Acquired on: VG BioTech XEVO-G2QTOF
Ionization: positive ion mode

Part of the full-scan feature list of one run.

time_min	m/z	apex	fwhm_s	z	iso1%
1.02	235.021	2.7e2	2	-	-
1.03	391.123	3.5e2	1	-	-
1.03	265.112	2.6e2	1	-	-
1.03	104.106	4.9e2	4	-	-
1.03	258.109	3.1e2	2	-	-
1.06	197.065	4.6e2	3	-	-
1.06	310.097	4.7e2	2	-	-
1.06	157.012	2.8e2	3	-	-
1.07	104.109	4.1e2	2	-	-
1.07	131.037	3.6e2	3	-	-
1.07	141.017	2.6e2	1	-	-
1.07	177.043	3.4e2	1	-	-
1.08	184.075	2.8e2	1	-	-
1.08	230.988	3.4e2	1	-	-
1.08	162.023	2.9e2	6	-	-
1.08	210.062	2.7e2	1	-	-
1.08	381.076	6.3e2	1	-	-
1.09	230.991	5.9e2	6	-	-
1.09	133.060	3.7e2	1	-	-
1.09	189.040	2.8e2	1	-	-
1.09	263.091	2.7e2	1	-	-
1.10	263.023	2.6e2	1	-	-
1.10	196.045	5.7e2	1	-	-
1.11	263.019	4.1e2	1	-	-
1.12	133.063	2.7e2	1	-	-
1.12	310.091	3.1e2	0	-	-
1.12	405.015	2.6e2	1	-	-
1.12	230.993	4.4e2	1	-	-
1.13	196.046	4.6e2	2	-	-
1.13	189.041	4.0e2	3	-	-
1.14	177.040	2.7e2	3	-	-
1.14	196.043	2.6e2	1	-	-
1.15	118.085	3.1e2	3	-	-
1.15	309.101	4.4e2	1	-	-
1.15	263.089	4.4e2	3	-	-
1.16	309.096	5.3e2	1	-	-
1.16	196.043	2.6e2	1	-	-
1.17	157.013	3.9e2	3	-	-
1.19	141.016	3.8e2	1	-	-
1.19	177.041	5.1e2	1	-	-
1.19	116.070	2.9e2	0	-	-
1.19	263.087	2.6e2	4	-	-
1.20	193.929	2.7e2	1	-	-
1.21	263.092	3.0e2	1	-	-
1.21	196.068	5.5e2	1	-	-
1.21	129.018	4.0e2	1	-	-
1.22	263.019	2.9e2	1	-	-
1.22	162.020	2.9e2	1	-	-
1.22	310.087	5.2e2	1	-	-
1.22	157.010	4.3e2	0	-	-
1.23	169.032	3.3e2	1	-	-
1.23	179.049	5.9e2	8	-	-
1.24	230.989	4.1e2	3	-	-
1.25	133.060	2.8e2	1	-	-
1.25	141.018	5.6e2	4	-	-
1.25	118.085	4.2e2	1	-	-
1.25	196.046	4.2e2	3	-	-
1.26	131.033	4.5e2	2	-	-
1.26	256.081	3.1e2	2	-	-
1.27	124.039	3.2e2	1	-	-
1.27	130.047	4.6e2	1	-	-
1.27	263.018	2.6e2	1	-	-
1.27	177.036	2.8e2	1	-	-
1.27	263.087	3.2e2	1	-	-
1.28	193.929	3.0e2	1	-	-
1.29	147.074	3.0e2	1	1	12
1.29	179.051	4.6e2	1	-	-
1.30	130.048	2.9e2	1	-	-
1.30	196.045	3.7e2	4	-	-
1.31	279.094	2.8e2	2	-	-
1.32	309.094	4.8e2	1	-	-
1.33	196.060	3.3e2	1	-	-
1.34	309.093	4.4e2	1	-	-
1.35	158.961	5.6e2	7	-	-
1.35	175.120	4.8e2	1	-	-
1.37	302.129	3.4e2	1	-	-
1.37	118.032	3.3e2	2	-	-
1.37	179.049	4.0e2	1	-	-
1.38	358.101	2.6e2	2	-	-
1.39	396.993	4.2e2	1	-	-
1.39	175.117	4.6e2	2	-	-
1.39	348.068	3.9e2	1	-	-
1.39	382.039	2.9e2	1	-	-
1.39	160.058	2.6e2	0	-	-
1.40	141.956	5.1e2	1	-	-
1.41	309.096	4.2e2	2	-	-
1.41	358.097	4.4e2	2	1	11
1.41	130.049	4.4e2	3	-	-
1.43	175.116	3.1e2	1	-	-
1.44	233.059	3.3e2	1	-	-
1.44	358.102	5.8e2	2	-	-
1.44	133.029	2.7e2	1	-	-
1.46	263.088	3.1e2	1	-	-
1.47	133.031	3.1e2	4	-	-
1.49	150.058	5.6e2	3	-	-
1.50	233.057	5.8e2	1	1	19
1.51	251.070	4.7e2	2	-	-
1.51	346.048	2.8e2	0	-	-
1.52	150.060	3.4e2	1	-	-
1.52	175.119	5.0e2	1	-	-
1.52	330.121	3.7e2	1	-	-
1.53	340.078	3.6e2	1	-	-
1.55	482.110	3.0e2	1	-	-
1.56	358.100	3.1e2	3	1	34
1.56	310.083	6.2e2	1	-	-
1.57	162.024	3.0e2	1	-	-
1.57	358.092	2.8e2	1	-	-
1.58	233.058	5.8e2	2	-	-
1.59	175.117	3.4e2	1	-	-
1.61	179.046	4.2e2	2	-	-
1.61	158.004	2.9e2	2	-	-
1.62	130.050	3.1e2	1	1	14
1.63	175.117	3.6e2	2	-	-
1.63	159.970	3.0e2	1	-	-
1.64	175.118	3.6e2	1	-	-
1.64	186.956	4.9e2	1	1	21
1.65	396.059	2.9e2	1	-	-
1.65	159.969	2.9e2	1	-	-
1.67	175.117	3.4e2	1	-	-
1.68	186.957	3.2e2	3	-	-
1.68	175.119	4.2e2	2	-	-
1.69	186.953	2.9e2	1	1	16
1.70	128.950	2.6e2	1	-	-
1.71	175.115	4.4e2	1	-	-
1.72	664.124	3.4e2	2	-	-
1.73	398.048	2.8e2	1	-	-
1.73	129.059	2.8e2	2	-	-
1.73	129.037	4.9e2	2	-	-
1.73	875.104	4.5e2	2	-	-
1.73	928.018	4.1e2	3	-	-
1.74	491.970	4.1e2	4	-	-
1.74	476.009	5.5e2	1	1	18
1.74	276.003	5.1e2	2	-	-
1.74	797.133	3.6e2	1	-	-
1.74	664.107	3.0e2	0	-	-
1.74	398.055	3.7e2	1	-	-
1.75	124.039	2.9e2	3	-	-
1.75	769.172	2.7e2	1	-	-
1.76	130.050	6.0e2	5	-	-
1.76	308.091	5.2e2	3	-	-
1.77	256.129	3.3e2	1	-	-
1.77	270.098	4.9e2	1	-	-
1.77	186.955	2.8e2	1	-	-
1.77	210.058	2.7e2	0	-	-
1.78	229.157	3.1e2	2	-	-
1.78	141.958	6.2e2	4	-	-
1.78	312.130	5.6e2	1	-	-
1.78	241.155	5.9e2	1	-	-
1.79	270.099	3.7e2	2	-	-
1.79	241.151	4.0e2	1	-	-
1.79	328.125	2.9e2	1	-	-
1.80	141.956	2.7e2	1	-	-
1.81	308.094	3.0e2	2	-	-
1.81	123.044	2.7e2	2	-	-
1.81	307.080	3.8e2	0	-	-
1.81	210.060	3.8e2	2	-	-
1.81	127.036	3.5e2	1	-	-
1.81	183.078	2.7e2	1	-	-
1.81	158.002	2.6e2	2	-	-
1.81	147.043	3.1e2	1	-	-
1.81	228.076	2.6e2	1	-	-
1.82	175.118	3.4e2	1	-	-
1.82	424.059	2.6e2	1	-	-
1.82	210.063	4.6e2	2	-	-
1.82	328.122	3.8e2	1	-	-
1.82	307.076	3.6e2	1	-	-
1.82	209.103	3.4e2	1	-	-
1.82	247.058	4.7e2	3	-	-
1.83	325.112	3.1e2	2	-	-
1.83	138.094	3.0e2	1	-	-
1.83	309.026	2.9e2	1	-	-
1.83	163.060	5.8e2	2	-	-
1.84	231.084	3.8e2	2	1	13
1.84	196.044	3.5e2	1	-	-
1.85	380.040	2.9e2	1	-	-
1.86	138.090	5.3e2	3	-	-
1.86	158.003	2.7e2	3	-	-
1.86	196.048	4.5e2	1	-	-
1.86	372.114	4.5e2	3	-	-
1.86	101.023	2.9e2	1	-	-
1.86	130.967	3.2e2	1	-	-
1.86	175.121	2.9e2	2	-	-
1.86	165.056	2.8e2	1	-	-
1.87	210.061	5.3e2	2	-	-
1.87	268.108	2.9e2	1	-	-
1.87	186.955	3.9e2	1	-	-
1.88	372.106	3.3e2	1	1	25
1.88	201.041	3.6e2	2	-	-
1.88	308.094	2.8e2	1	-	-
1.91	186.955	3.8e2	1	-	-
1.91	158.001	2.6e2	0	-	-
1.92	130.967	3.9e2	2	-	-
1.92	143.033	2.6e2	1	-	-
1.93	152.056	3.2e2	2	-	-
1.93	160.079	5.9e2	3	-	-
1.93	147.047	4.9e2	2	-	-
1.94	137.059	2.6e2	1	-	-
1.94	186.958	4.5e2	2	-	-
1.94	345.132	3.5e2	1	-	-
1.95	137.063	3.9e2	1	-	-
1.96	210.064	4.9e2	1	-	-
1.97	158.001	2.8e2	1	-	-
1.97	133.105	6.3e2	2	-	-
1.98	241.159	4.5e2	1	1	17
1.99	210.069	2.6e2	1	-	-
1.99	158.003	3.1e2	1	-	-
2.00	182.986	2.6e2	1	-	-
2.01	110.021	2.8e2	1	-	-
2.02	130.969	2.8e2	1	-	-
2.02	110.018	3.4e2	1	-	-
2.02	229.151	3.4e2	1	-	-
2.03	186.955	5.1e2	1	-	-
2.03	444.170	2.8e2	1	-	-
2.03	314.183	4.6e2	2	-	-
2.04	229.158	3.6e2	1	-	-
2.05	195.068	4.5e2	1	-	-
2.05	286.092	3.6e2	3	-	-
2.05	153.040	3.1e2	2	-	-
2.08	253.127	4.0e2	2	-	-
2.08	145.051	3.9e2	4	-	-
2.08	203.082	3.9e2	2	-	-
2.09	308.103	4.9e2	1	-	-
2.09	158.004	3.9e2	4	-	-
2.09	144.047	5.8e2	2	-	-
2.09	111.022	3.3e2	3	-	-
2.09	111.020	3.3e2	1	-	-
2.11	538.127	6.3e2	2	-	-
2.11	128.950	3.4e2	1	-	-
2.12	130.966	3.6e2	3	-	-
2.13	141.957	3.9e2	3	-	-
2.14	286.147	3.0e2	1	-	-
2.14	182.986	2.7e2	1	-	-
2.15	141.959	5.5e2	2	-	-
2.16	538.121	2.7e2	1	-	-
2.17	271.070	3.0e2	1	-	-
2.17	128.949	2.7e2	1	-	-
2.17	111.019	3.1e2	4	-	-
2.18	158.003	5.0e2	0	-	-
2.18	271.077	4.3e2	2	-	-
2.18	182.985	2.8e2	2	-	-
2.19	113.964	2.8e2	1	-	-
2.19	227.077	3.5e2	3	-	-
2.19	197.082	3.0e2	2	-	-
2.20	180.068	6.1e2	1	-	-
2.21	192.067	4.9e2	1	-	-
2.21	110.019	3.8e2	2	-	-
2.22	175.120	3.5e2	1	-	-
2.22	224.079	2.9e2	1	-	-
2.22	158.004	2.8e2	1	-	-
2.22	386.127	3.3e2	1	-	-
2.23	101.043	2.9e2	1	-	-
2.23	186.959	2.9e2	1	-	-
2.24	147.047	2.8e2	1	-	-
2.24	302.122	2.6e2	2	-	-
2.24	158.002	3.4e2	2	-	-
2.24	129.036	4.0e2	2	-	-
2.25	175.119	3.4e2	1	-	-
2.26	111.019	2.9e2	1	-	-
2.28	275.112	3.5e2	1	-	-
2.29	247.128	2.8e2	1	-	-
2.29	174.544	2.8e2	1	-	-
2.29	111.021	3.5e2	0	-	-
2.30	141.958	3.6e2	1	-	-
2.31	306.038	4.4e2	2	-	-
2.31	141.960	4.6e2	3	-	-
2.31	306.049	3.1e2	0	-	-
2.31	113.963	2.8e2	1	-	-
2.32	236.132	4.4e2	2	-	-
2.32	110.020	3.7e2	2	-	-
2.33	327.046	5.8e2	2	-	-
2.33	365.198	2.8e2	1	-	-
2.33	127.039	3.6e2	2	-	-
2.34	454.171	6.3e2	1	1	26
2.34	131.049	5.8e2	2	-	-
2.35	454.174	4.8e2	1	-	-
2.35	149.060	6.0e2	2	-	-
2.36	111.021	3.0e2	3	-	-
2.37	320.138	4.2e2	1	-	-
2.37	121.082	3.5e2	1	-	-
2.38	158.004	4.1e2	1	-	-
2.39	385.115	3.0e2	1	-	-
2.39	320.137	5.2e2	1	-	-
2.39	140.069	3.4e2	1	-	-
2.39	110.020	3.5e2	1	-	-
2.40	182.988	2.7e2	2	-	-
2.40	112.075	5.2e2	3	-	-
2.41	384.115	4.7e2	1	1	30
2.41	130.968	3.0e2	1	-	-
2.41	385.105	2.7e2	0	-	-
2.42	141.958	4.2e2	3	-	-
2.42	140.070	3.2e2	2	-	-
2.43	178.091	3.7e2	1	-	-
2.43	194.085	2.8e2	1	-	-
2.43	111.020	5.4e2	1	-	-
2.43	320.131	4.8e2	1	-	-
2.43	162.055	4.3e2	2	-	-
2.44	312.126	3.1e2	1	-	-
2.44	178.089	4.8e2	1	-	-
2.44	140.072	2.8e2	1	-	-
2.45	130.970	3.4e2	1	-	-
2.45	161.061	3.3e2	2	-	-
2.45	312.133	5.9e2	1	-	-
2.45	111.021	2.7e2	1	-	-
2.45	195.122	2.7e2	1	-	-
2.46	439.220	3.2e2	2	-	-
2.47	333.062	4.4e2	1	-	-
2.47	186.955	4.5e2	2	-	-
2.47	113.964	3.1e2	1	-	-
2.48	202.108	3.4e2	1	-	-
2.50	182.987	2.7e2	1	-	-
2.51	110.020	4.0e2	2	-	-
2.51	516.230	2.7e2	0	-	-
2.52	141.961	4.8e2	1	-	-
2.53	158.082	5.9e2	2	-	-
2.53	141.958	4.4e2	3	-	-
2.54	111.020	4.4e2	1	-	-
2.54	319.130	4.7e2	1	-	-
2.55	355.110	3.0e2	2	-	-
2.55	193.141	2.6e2	1	-	-
2.55	130.966	4.4e2	1	-	-
2.55	110.022	3.6e2	1	-	-
2.55	158.003	3.9e2	2	-	-
2.57	125.023	3.4e2	3	-	-
2.57	199.061	5.0e2	1	1	22
2.58	128.953	2.6e2	1	-	-
2.58	207.065	5.0e2	2	-	-
2.58	141.960	3.6e2	2	-	-
2.59	170.099	2.7e2	1	-	-
2.61	141.957	3.6e2	1	-	-
2.61	130.965	4.5e2	2	-	-
2.62	392.112	3.5e2	1	-	-
2.62	188.109	5.1e2	1	-	-
2.63	111.022	2.6e2	1	-	-
2.63	110.021	4.3e2	4	-	-
2.63	207.064	2.6e2	2	-	-
2.64	158.002	3.9e2	1	-	-
2.65	141.958	3.3e2	2	-	-
2.66	182.983	3.2e2	1	-	-
2.67	141.960	3.4e2	1	-	-
2.67	199.988	3.0e2	1	-	-
2.68	128.950	3.1e2	1	-	-
2.68	141.959	4.1e2	1	-	-
2.69	111.019	4.0e2	1	-	-
2.69	110.020	4.2e2	2	-	-
2.70	538.192	3.9e2	2	1	45
2.70	130.966	4.4e2	5	-	-
2.72	158.001	3.6e2	2	-	-
2.73	133.061	3.0e2	1	-	-
2.74	128.951	2.9e2	2	-	-
2.74	111.020	4.5e2	3	-	-
2.75	532.165	3.0e2	1	-	-
2.75	231.170	2.7e2	1	-	-
2.76	158.004	3.7e2	1	-	-
2.77	362.133	3.1e2	1	-	-
2.78	130.964	3.3e2	1	-	-
2.78	141.958	3.8e2	4	-	-
2.78	392.153	2.7e2	2	-	-
2.79	392.145	3.1e2	2	-	-
2.79	171.151	2.6e2	1	-	-
2.79	130.967	5.0e2	1	-	-
2.80	199.987	2.7e2	2	-	-
2.80	160.081	3.9e2	1	-	-
2.81	160.079	4.0e2	1	-	-
2.82	158.004	4.7e2	4	-	-
2.82	110.023	2.8e2	1	-	-
2.82	413.144	3.5e2	2	-	-
2.82	111.019	5.1e2	1	-	-
2.82	207.066	3.6e2	3	-	-
2.82	111.022	2.8e2	0	-	-
2.83	189.072	5.2e2	1	-	-
2.83	206.097	3.1e2	0	-	-
2.83	146.061	2.8e2	2	-	-
2.84	475.978	4.0e2	1	-	-
2.84	374.072	3.3e2	1	-	-
2.84	475.981	5.6e2	1	-	-
2.84	380.058	5.6e2	2	-	-
2.84	763.164	2.8e2	1	-	-
2.85	325.094	4.5e2	2	-	-
2.85	474.969	4.9e2	1	-	-
2.85	117.091	4.0e2	2	-	-
2.85	537.133	2.8e2	1	-	-
2.86	763.155	6.0e2	2	1	35
2.86	326.092	3.4e2	2	-	-
2.86	538.126	3.0e2	1	1	18
2.86	147.028	2.8e2	1	-	-
2.86	616.090	3.3e2	1	-	-
2.87	474.982	3.2e2	1	-	-
2.87	155.034	4.6e2	2	-	-
2.87	307.169	2.9e2	2	-	-
2.87	475.976	4.7e2	2	1	19
2.87	380.062	4.0e2	2	-	-
2.87	307.172	2.6e2	1	-	-
2.88	181.052	4.6e2	0	-	-
2.88	474.972	3.4e2	1	-	-
2.88	207.063	3.8e2	1	-	-
2.89	477.976	3.1e2	1	-	-
2.89	191.032	2.8e2	1	-	-
2.89	111.022	2.9e2	1	-	-
2.89	395.015	5.0e2	2	-	-
2.90	277.168	2.8e2	1	-	-
